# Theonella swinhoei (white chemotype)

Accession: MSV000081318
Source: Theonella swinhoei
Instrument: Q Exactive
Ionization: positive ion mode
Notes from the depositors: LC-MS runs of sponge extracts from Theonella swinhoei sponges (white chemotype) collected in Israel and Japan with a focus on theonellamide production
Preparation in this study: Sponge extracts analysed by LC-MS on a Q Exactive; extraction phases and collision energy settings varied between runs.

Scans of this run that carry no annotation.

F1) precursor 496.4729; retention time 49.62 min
227.2005|0.31;135.1170|0.25;123.1171|0.32;111.1172|0.26;109.1015|0.77;97.1017|0.50;95.0861|0.99;83.0862|0.53;81.0705|0.76;71.0863|0.23;
69.0707|0.45;67.0550|0.33;59.0500|1.00;57.0707|0.27

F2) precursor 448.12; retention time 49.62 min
362.0262|0.18;361.0261|0.70;360.0284|0.70;359.0280|0.30;343.9955|0.11;226.0430|0.11;225.0427|0.16;169.0519|0.11;168.0556|0.14;167.0554|0.40;
150.0454|0.11;150.0267|0.11;149.0443|0.36;149.0234|1.00

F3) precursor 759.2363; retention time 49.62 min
359.0281|0.28;313.3293|0.26;312.3259|0.59;308.2664|0.14;307.2629|0.71;299.0616|0.33;285.0097|0.14;283.2630|0.23;233.1747|0.52;227.2005|0.46;
199.1693|0.86;184.0734|0.35;175.1330|1.00;157.1224|0.34

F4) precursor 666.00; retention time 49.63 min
359.0283|0.08;312.3259|0.06;284.2661|0.23;283.2628|1.00;279.2875|0.17;278.2841|0.70;276.2685|0.09;265.2719|0.11;264.2684|0.44;227.2005|0.28;
175.1329|0.15;172.1413|0.09;171.1380|0.67;157.1223|0.06

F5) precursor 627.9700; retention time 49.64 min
626.4681|0.75;625.4648|1.00;313.3285|0.09;312.3259|0.08;278.2838|0.30;276.2683|0.13;264.2682|0.34;233.1746|0.15;228.2041|0.09;227.2004|0.65;
175.1329|0.36;157.1223|0.18;149.0233|0.21;133.0860|0.06

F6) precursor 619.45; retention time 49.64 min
265.2717|0.04;264.2679|0.06;256.2348|0.10;255.2315|0.70;228.2036|0.11;227.2003|1.00;200.1726|0.06;199.1691|0.60;175.1329|0.07

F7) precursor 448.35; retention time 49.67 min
362.0262|0.28;361.0259|0.92;360.0284|0.93;359.0278|0.40;344.9936|0.14;343.9965|0.15;325.9861|0.16;226.0437|0.13;225.0426|0.19;169.0516|0.13;
168.0556|0.18;167.0553|0.54;149.0444|0.51;149.0233|1.00

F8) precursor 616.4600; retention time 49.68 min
278.2835|0.04;265.2717|0.20;264.2683|1.00;233.1745|0.09;227.2006|0.05;175.1329|0.20;157.1223|0.08

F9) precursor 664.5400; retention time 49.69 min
284.2660|0.17;283.2625|0.83;279.2873|0.20;278.2838|1.00;276.2683|0.14;265.2714|0.14;264.2682|0.71;233.1742|0.08;228.2037|0.07;227.2002|0.44;
175.1328|0.24;172.1412|0.07;171.1378|0.57;157.1222|0.10

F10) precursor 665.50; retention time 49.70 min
359.0282|0.07;284.2660|0.13;283.2625|0.57;279.2874|0.22;278.2838|1.00;276.2680|0.11;265.2717|0.17;264.2682|0.67;233.1743|0.07;228.2034|0.06;
227.2003|0.32;175.1328|0.16;171.1378|0.39;157.1222|0.08

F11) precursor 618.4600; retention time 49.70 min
265.2714|0.11;264.2681|0.48;255.2314|0.92;233.1743|0.08;227.2002|1.00;199.1691|0.76;175.1328|0.17;157.1222|0.08

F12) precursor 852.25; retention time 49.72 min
361.0259|0.08;360.0283|0.12;359.0279|0.30;357.0678|0.08;356.0701|0.13;355.0695|0.30;300.0618|0.07;299.0612|0.23;286.0092|0.09;285.0092|0.27;
256.2348|0.18;255.2316|1.00;228.2037|0.15;227.2004|0.93

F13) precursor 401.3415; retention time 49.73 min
233.2262|0.36;163.1482|0.37;149.1325|0.59;135.1169|0.52;123.1170|0.68;121.1014|0.43;109.1015|1.00;107.0859|0.56;95.0860|0.99;83.0861|0.51;
81.0705|0.75;71.0862|0.40;69.0706|0.50;57.0707|0.45

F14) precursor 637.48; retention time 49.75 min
430.2361|0.07;429.2326|0.30;417.1512|0.04;416.1471|0.16;266.2750|0.10;265.2716|0.83;264.2682|1.00;233.1745|0.12;175.1329|0.26;157.1221|0.11;
149.0234|0.08

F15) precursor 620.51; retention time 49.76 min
338.3421|0.07;303.3045|0.04;264.2682|0.06;256.2348|0.13;255.2316|0.71;233.1743|0.05;228.2038|0.16;227.2004|1.00;200.1725|0.07;199.1692|0.60;
175.1329|0.13;157.1223|0.06

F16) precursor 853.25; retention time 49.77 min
361.0258|0.38;360.0285|0.46;359.0279|0.72;357.0678|0.36;356.0702|0.49;355.0696|0.70;300.0618|0.31;299.0614|0.59;287.0069|0.26;286.0096|0.35;
285.0093|0.79;255.2316|1.00;227.2004|0.93;225.0426|0.23

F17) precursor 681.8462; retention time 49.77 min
679.4601|0.17;374.2219|0.27;357.2118|0.32;356.2113|0.99;341.3607|0.19;340.3570|0.29;338.2005|0.37;307.2625|0.19;279.2875|0.20;278.2840|0.85;
264.2683|0.43;233.1745|0.53;175.1329|1.00;157.1223|0.36

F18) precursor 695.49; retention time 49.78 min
524.4784|0.48;523.4711|1.00;511.2572|0.10;357.2077|0.07;307.2627|0.07;299.2572|0.06;265.2705|0.06;264.2688|0.61;259.2401|0.05;233.1766|0.05;
227.1996|0.08;175.1328|0.27;157.1219|0.07;149.0234|0.22

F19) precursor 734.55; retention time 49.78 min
341.3602|0.17;340.3573|0.20;328.2843|0.44;325.2736|0.21;313.2736|0.28;310.2819|0.14;309.2786|0.67;307.2630|0.25;233.1747|0.50;227.2004|0.70;
184.0734|0.25;175.1330|1.00;171.1380|0.55;157.1223|0.39

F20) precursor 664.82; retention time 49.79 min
359.0280|0.05;290.2838|0.07;283.2626|0.20;279.2871|0.20;278.2839|1.00;276.2684|0.11;265.2718|0.12;264.2682|0.64;233.1744|0.09;228.2038|0.06;
227.2003|0.36;175.1328|0.20;171.1379|0.13;157.1222|0.09

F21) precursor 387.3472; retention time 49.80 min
129.0548|0.14;123.1171|0.16;111.1171|0.10;109.1015|0.34;97.1017|0.26;95.0861|0.69;89.0603|0.22;85.1018|0.65;83.0862|0.31;81.0705|0.42;
71.0863|1.00;69.0706|0.27;67.0550|0.23;57.0707|0.95

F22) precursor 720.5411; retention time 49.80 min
621.4174|0.14;313.2733|0.24;307.2628|0.24;299.2577|0.17;269.2472|0.19;255.2316|0.47;241.2159|0.13;233.1745|0.51;227.2004|0.31;213.1848|0.28;
199.1692|0.17;195.0029|0.17;175.1329|1.00;157.1223|0.37

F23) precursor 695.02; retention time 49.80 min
567.3259|0.08;524.4755|0.41;523.4721|1.00;511.2604|0.19;299.2580|0.18;282.2791|0.13;268.2633|0.06;233.1744|0.17;227.1998|0.09;225.2208|0.06;
175.1329|0.33;157.1224|0.12;151.1482|0.08;149.0235|0.06

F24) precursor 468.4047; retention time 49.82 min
450.3934|0.10;363.0237|0.08;131.1626|0.06;130.1592|1.00;122.0814|0.25;104.0710|0.22;95.0861|0.05;91.0582|0.06;81.0705|0.04;73.0475|0.08;
71.0862|0.05;59.0499|0.07;57.0707|0.05;56.0503|0.05

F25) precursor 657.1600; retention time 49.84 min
578.5026|0.11;577.4990|0.40;576.4962|0.95;447.2924|0.11;430.2365|0.17;429.2330|0.47;416.1465|0.19;307.2625|0.12;278.2842|0.16;264.2685|0.17;
233.1745|0.45;227.2005|0.29;175.1329|1.00;157.1223|0.43

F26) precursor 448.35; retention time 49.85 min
362.0262|0.30;361.0259|1.00;360.0284|0.95;359.0281|0.43;343.9954|0.15;326.9843|0.14;325.9865|0.16;226.0434|0.15;225.0425|0.20;168.0557|0.18;
167.0554|0.55;150.0446|0.16;149.0444|0.48;149.0234|0.99

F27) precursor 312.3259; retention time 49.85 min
312.3257|1.00;135.1170|0.06;111.1171|0.06;102.0918|0.06;97.1017|0.14;95.0861|0.10;91.0547|0.05;88.0763|0.09;85.1018|0.08;83.0861|0.16;
81.0704|0.08;71.0862|0.14;69.0706|0.17;57.0707|0.19

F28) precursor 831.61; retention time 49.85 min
831.6065|0.24;829.6006|1.00;369.3353|0.04;359.0280|0.10;355.0694|0.11;340.3573|0.04;307.2628|0.09;299.0613|0.14;285.0092|0.10;239.0948|0.05;
233.1744|0.10;225.0427|0.07;175.1329|0.18

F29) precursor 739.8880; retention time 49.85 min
737.5029|0.21;523.4719|0.19;359.0282|0.44;356.2115|0.37;344.9764|0.23;340.3573|0.19;314.2768|0.21;313.2735|0.95;307.2625|0.23;299.0615|1.00;
233.1746|0.39;175.1330|0.83;167.0555|0.21;157.1223|0.30

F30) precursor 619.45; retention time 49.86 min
340.3572|0.09;265.2719|0.14;264.2681|0.17;255.2316|0.24;233.1742|0.08;228.2038|0.12;227.2004|1.00;199.1693|0.20;175.1329|0.18;157.1223|0.09
